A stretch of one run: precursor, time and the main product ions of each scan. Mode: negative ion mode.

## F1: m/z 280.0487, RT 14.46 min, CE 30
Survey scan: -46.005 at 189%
130.0156:59 131.0122:100 148.0268:47 149.0238:73 171.1386:37 217.0330:19 218.0309:85 219.0270:53 221.0018:14 240.9883:23

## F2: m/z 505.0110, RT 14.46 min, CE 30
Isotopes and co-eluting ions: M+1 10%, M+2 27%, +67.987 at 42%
340.9801:100 360.9902:63 376.9810:14 378.9885:16 380.9967:44 384.9789:14 404.9847:28 424.9916:34 444.9918:27 464.9888:16

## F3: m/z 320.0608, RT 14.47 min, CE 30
131.0124:38 174.0221:84 175.0195:100 188.0398:52 189.0368:47 276.0551:21 288.0325:37 301.0530:30 302.0499:64 303.0489:26

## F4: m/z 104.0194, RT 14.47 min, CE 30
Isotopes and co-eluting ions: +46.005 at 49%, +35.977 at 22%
66.1348:39 70.9318:97 97.7208:100

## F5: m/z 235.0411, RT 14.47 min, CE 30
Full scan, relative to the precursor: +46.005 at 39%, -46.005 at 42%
102.0038:21 102.9998:100 103.9193:19 159.0085:17 174.0238:20 188.0392:32 189.0362:63 214.9939:27 217.0332:41 218.0312:67

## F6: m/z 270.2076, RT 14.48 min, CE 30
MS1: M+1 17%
186.9995:3 204.9882:2 209.1912:15 210.9994:2 226.2186:1 230.9851:1 252.1981:2 253.1812:27 254.1852:2 270.2072:100

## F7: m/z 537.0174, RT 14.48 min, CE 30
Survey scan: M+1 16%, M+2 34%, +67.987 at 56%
239.2204:19 352.9788:87 372.9911:100 392.9901:41 408.9875:18 413.0022:22 416.9793:34 436.9901:26 456.9908:26 477.0001:21

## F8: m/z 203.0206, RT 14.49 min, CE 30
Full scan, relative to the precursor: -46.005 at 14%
129.0199:7 130.0153:18 157.0152:33 158.0109:100

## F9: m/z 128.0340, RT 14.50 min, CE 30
54.2890:16 54.5510:15 60.5271:16 70.8225:38 84.7818:16 97.5525:16 97.7190:32 128.0346:100

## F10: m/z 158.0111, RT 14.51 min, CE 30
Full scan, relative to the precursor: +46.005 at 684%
92.9939:3 102.9868:9 114.9876:9 129.0200:10 130.0154:100 131.0124:98 158.0108:23

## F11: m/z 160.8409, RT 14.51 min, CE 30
72.9290:3 99.0435:5 105.0159:3 116.9274:16 130.0153:3 131.0124:3 131.9835:6 132.9799:18 142.9230:7 160.8404:100

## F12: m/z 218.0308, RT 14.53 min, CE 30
86.0085:2 87.0052:6 131.0123:1 144.0312:3 145.0282:2 172.0276:6 173.0224:8 200.0197:2 201.0160:1 218.0311:100

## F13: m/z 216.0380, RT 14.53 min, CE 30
85.0125:2 86.0085:11 87.0052:4 143.0349:4 152.9960:2 171.0305:11 197.0033:3 198.0275:2 199.0230:7 216.0386:100

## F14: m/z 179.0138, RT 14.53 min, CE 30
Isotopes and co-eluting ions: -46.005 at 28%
70.9408:5 89.8868:5 92.9947:12 120.9777:5 132.0121:32 133.0075:100 135.0236:6 143.8644:5 150.9525:13 158.9875:7

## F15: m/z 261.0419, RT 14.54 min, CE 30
129.0198:27 130.0167:100 131.0123:63 216.0380:3 217.0328:17 218.0309:25 243.0309:10 244.0255:9 261.0436:11

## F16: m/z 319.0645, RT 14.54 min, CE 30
70.0332:49 173.0271:35 174.0222:100 175.0199:53 188.0394:61 278.9825:57 287.0397:34 298.9930:53 301.0516:62 302.0506:59

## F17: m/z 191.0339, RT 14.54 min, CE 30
58.9933:9 87.9238:6 102.9473:100 103.9190:6 111.0075:3 130.0154:5 146.9373:34 170.9859:5

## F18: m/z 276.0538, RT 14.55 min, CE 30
129.0200:6 130.0154:68 131.0124:100 144.0315:31 145.0285:44 231.0482:6 232.0474:26 233.0428:15 258.0450:7 276.0544:9

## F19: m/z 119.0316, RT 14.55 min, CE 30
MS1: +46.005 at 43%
62.0126:88 101.9929:100 108.9370:100

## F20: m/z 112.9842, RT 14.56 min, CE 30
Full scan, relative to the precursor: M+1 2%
68.9943:100 70.4262:6 97.7181:3 112.9838:6

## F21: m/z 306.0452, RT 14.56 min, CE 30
130.0164:12 131.0121:21 173.0268:14 174.0242:89 175.0192:100 261.0917:14 262.0382:16 287.0393:23 288.0335:66 289.0327:22

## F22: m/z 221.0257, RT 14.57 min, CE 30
89.0036:8 103.9190:8 113.0008:4 131.0121:9 145.0284:8 154.9916:7 174.0241:33 175.0191:100 176.0175:11 203.0150:4

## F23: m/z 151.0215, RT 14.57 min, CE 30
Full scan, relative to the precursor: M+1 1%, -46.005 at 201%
104.0192:14 105.0158:100 115.9739:3 130.0167:6 131.0124:23 151.0176:4

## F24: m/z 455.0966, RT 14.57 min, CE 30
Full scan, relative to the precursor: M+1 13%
185.0598:19 259.0750:19 261.0920:83 262.0951:14 305.0807:28 349.0720:100 350.0764:16 374.9895:14 394.9852:14 414.9788:21

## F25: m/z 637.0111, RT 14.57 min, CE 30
413.0420:17 433.0059:22 452.9698:90 472.9822:100 492.9885:62 512.9979:48 516.9998:14 536.9844:22 556.9891:15 577.0139:20

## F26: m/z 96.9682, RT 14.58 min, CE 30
70.4380:8 78.9575:100 79.9557:3

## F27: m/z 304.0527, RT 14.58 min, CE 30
130.0165:17 145.0285:14 173.0267:77 174.0241:100 175.0196:19 185.0598:14 243.0309:13 261.0922:32 286.0412:42 287.0393:66

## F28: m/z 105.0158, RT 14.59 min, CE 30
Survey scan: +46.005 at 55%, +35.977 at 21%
60.2657:17 69.9599:100 96.1003:17 97.7218:28

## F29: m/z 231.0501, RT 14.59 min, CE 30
86.0085:5 87.0051:4 99.9241:4 100.0249:2 101.0210:2 115.9194:4 116.9274:2 210.9819:3 214.0348:2 231.0516:100

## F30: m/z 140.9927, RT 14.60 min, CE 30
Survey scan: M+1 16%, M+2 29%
57.0019:35 58.0484:37 68.3562:34 71.3112:100 97.7190:67 101.4732:43

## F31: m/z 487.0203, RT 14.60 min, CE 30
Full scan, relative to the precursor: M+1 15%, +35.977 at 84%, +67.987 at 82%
302.9889:23 316.9819:24 322.9912:100 340.9817:51 342.9972:55 363.0044:22 386.9929:33 406.9865:44 426.9885:86 466.9828:35

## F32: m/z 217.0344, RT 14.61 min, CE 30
85.0125:1 86.0085:7 87.0052:6 143.0349:1 144.0316:3 171.0303:3 172.0275:12 199.0224:2 200.0200:3 217.0330:100

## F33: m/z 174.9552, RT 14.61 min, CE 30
118.9650:9 146.9594:100 154.9920:6 160.9754:10 174.9559:12

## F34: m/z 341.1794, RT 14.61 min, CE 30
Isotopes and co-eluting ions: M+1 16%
183.0115:1 193.0078:1 204.9882:1 216.9903:5 236.9962:8 254.9866:4 257.0029:1 300.9928:3 320.9805:5 341.1788:100

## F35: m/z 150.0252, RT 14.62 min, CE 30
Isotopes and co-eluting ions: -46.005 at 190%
69.9671:4 72.9272:5 97.1053:4 103.0226:5 104.0195:69 105.0159:100 128.1087:3 130.0167:30 131.0123:40 132.9059:4

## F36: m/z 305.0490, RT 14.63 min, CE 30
130.0166:16 131.0124:12 173.0269:34 174.0242:100 175.0193:44 261.0444:10 262.0384:14 286.0416:10 287.0394:48 288.0336:46

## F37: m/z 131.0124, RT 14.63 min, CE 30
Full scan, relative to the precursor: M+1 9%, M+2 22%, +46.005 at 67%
50.7603:29 51.5610:27 53.8279:28 57.0795:27 57.4912:29 70.3176:100 70.7909:28 77.1761:27 97.7181:47

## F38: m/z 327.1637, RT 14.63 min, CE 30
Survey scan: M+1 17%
179.0110:1 239.1397:1 242.9870:5 265.2177:1 266.9881:2 278.9887:1 306.9797:2 327.1611:100

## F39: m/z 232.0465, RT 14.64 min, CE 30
86.0085:3 87.0051:6 99.9244:2 101.0209:2 102.0038:3 115.9195:3 187.0431:2 187.9393:1 214.0347:2 232.0475:100

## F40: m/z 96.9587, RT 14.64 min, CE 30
78.9575:100 79.9557:5 96.9584:91

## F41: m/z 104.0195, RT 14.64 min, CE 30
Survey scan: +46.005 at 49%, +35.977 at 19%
62.6126:48 71.6759:100 86.5956:48 97.7181:65

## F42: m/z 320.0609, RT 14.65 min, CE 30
130.0167:28 131.0120:33 174.0243:99 175.0195:100 188.0389:63 189.0363:60 288.0353:42 301.0567:36 302.0504:83 303.0489:27

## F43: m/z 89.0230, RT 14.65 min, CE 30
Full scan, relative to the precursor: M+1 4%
52.7248:8 77.6710:8 89.0233:100

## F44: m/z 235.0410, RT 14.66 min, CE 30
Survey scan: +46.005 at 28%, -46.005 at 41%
102.0036:17 102.9998:100 159.0066:14 174.0244:14 188.0400:26 189.0362:59 214.9948:24 217.0333:41 218.0312:59 235.0435:14

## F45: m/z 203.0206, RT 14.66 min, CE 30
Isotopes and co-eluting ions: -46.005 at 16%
129.0199:6 130.0153:17 157.0152:33 158.0109:100

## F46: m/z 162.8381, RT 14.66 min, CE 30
89.0034:4 92.9939:8 116.9982:3 118.9908:37 130.0167:3 131.0124:5 142.9911:8 144.0331:3 162.8381:100

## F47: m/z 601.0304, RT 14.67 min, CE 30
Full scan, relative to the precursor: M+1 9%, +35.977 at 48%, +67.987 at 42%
72.9325:14 375.7967:15 376.9810:22 390.9806:16 395.0001:21 396.9864:100 407.0021:19 416.9976:67 436.9988:38 460.9921:20

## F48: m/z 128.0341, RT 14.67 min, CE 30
55.4889:22 59.7280:25 70.8107:34 80.8612:31 97.7190:46 99.3997:22 128.0345:100

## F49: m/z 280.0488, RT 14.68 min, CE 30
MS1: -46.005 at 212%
130.0152:68 131.0123:100 148.0260:55 149.0223:54 217.0360:23 218.0318:87 219.0270:53 258.9997:16 260.9998:15 262.0388:14

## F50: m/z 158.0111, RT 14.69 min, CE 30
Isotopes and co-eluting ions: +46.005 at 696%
102.9869:6 113.0008:3 114.9875:10 129.0199:9 130.0154:100 131.0124:93 158.0111:22

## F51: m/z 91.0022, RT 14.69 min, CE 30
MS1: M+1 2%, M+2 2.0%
54.1886:50 58.9094:50 64.5621:46 70.2930:55 71.9472:100 80.5332:52

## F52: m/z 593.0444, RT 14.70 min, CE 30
429.0084:79 432.9888:45 448.9986:52 469.0091:72 472.9842:58 492.9941:70 512.9979:97 533.0056:85 553.0084:100 572.9990:91

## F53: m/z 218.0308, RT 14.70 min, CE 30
86.0084:3 87.0052:7 144.0312:2 145.0287:2 171.0303:1 172.0274:8 173.0225:8 200.0199:3 218.0311:100

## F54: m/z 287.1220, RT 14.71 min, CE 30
59.0121:5 143.0349:1 144.0314:1 170.9858:1 182.9880:2 202.9930:2 226.9952:2 246.9995:2 266.9871:7 287.1227:100

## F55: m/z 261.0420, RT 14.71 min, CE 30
129.0199:28 130.0153:100 131.0123:64 217.0331:18 218.0312:27 219.0271:3 243.0313:10 244.0261:10 261.0398:11

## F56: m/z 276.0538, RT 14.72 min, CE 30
129.0199:8 130.0153:71 131.0124:100 144.0314:36 145.0284:49 231.0517:8 232.0474:28 233.0427:16 258.0415:9 276.0545:10

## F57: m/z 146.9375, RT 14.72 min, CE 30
58.0421:24 60.0577:25 74.9022:29 78.0634:24 87.9238:32 102.9473:100

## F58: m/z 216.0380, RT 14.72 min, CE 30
85.0125:2 86.0086:9 87.0051:5 143.0349:3 152.9960:2 171.0308:9 197.0007:2 198.0275:2 199.0227:6 216.0386:100

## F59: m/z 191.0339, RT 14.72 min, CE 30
58.9932:9 87.9237:5 102.9473:100 103.9190:5 105.0162:3 111.0076:3 130.0151:5 146.9373:35 170.9855:4

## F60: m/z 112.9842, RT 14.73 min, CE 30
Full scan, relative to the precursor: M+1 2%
68.9943:100 70.3545:3 112.9838:4

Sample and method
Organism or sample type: Homo sapiens
Acquired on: Agilent 6545 QTOF
Preparation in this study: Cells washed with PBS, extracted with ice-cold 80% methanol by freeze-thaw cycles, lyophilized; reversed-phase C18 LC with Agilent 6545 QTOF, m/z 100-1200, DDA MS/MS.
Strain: MDA-MB-231
Genotype: control (empty vector)
Material: breast cancer cells
Extract: 80% methanol
This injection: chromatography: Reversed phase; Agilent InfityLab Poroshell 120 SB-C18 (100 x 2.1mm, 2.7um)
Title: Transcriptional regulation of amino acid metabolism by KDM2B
